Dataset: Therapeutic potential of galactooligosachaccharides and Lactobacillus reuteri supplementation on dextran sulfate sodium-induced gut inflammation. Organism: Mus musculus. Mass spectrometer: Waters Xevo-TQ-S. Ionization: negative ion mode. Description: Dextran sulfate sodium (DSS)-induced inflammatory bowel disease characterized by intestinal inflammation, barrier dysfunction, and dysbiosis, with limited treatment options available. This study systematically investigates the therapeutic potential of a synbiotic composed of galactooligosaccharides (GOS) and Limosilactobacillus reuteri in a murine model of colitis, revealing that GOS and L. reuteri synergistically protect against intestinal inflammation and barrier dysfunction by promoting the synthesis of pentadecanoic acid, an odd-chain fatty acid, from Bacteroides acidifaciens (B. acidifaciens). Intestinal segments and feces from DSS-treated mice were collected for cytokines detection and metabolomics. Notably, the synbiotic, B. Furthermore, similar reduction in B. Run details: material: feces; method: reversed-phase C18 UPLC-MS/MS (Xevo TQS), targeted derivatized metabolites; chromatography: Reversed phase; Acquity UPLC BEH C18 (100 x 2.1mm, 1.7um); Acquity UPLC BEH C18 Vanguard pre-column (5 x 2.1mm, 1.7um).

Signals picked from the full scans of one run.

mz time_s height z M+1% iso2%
265.020 221 3.5e4 - - -
208.000 225 1.9e4 - - -
265.020 227 2.7e5 - - -
208.000 229 1.0e5 - - -
208.000 234 1.1e5 - - -
265.020 243 1.7e6 - - -
208.000 246 3.9e4 - - -
265.020 252 1.3e7 - - -
211.000 258 1.1e6 - - -
208.000 258 6.2e7 - - -
265.020 266 5.8e4 - - -
211.000 268 1.2e4 - - -
265.020 271 1.9e4 - - -
265.020 273 4.1e4 - - -
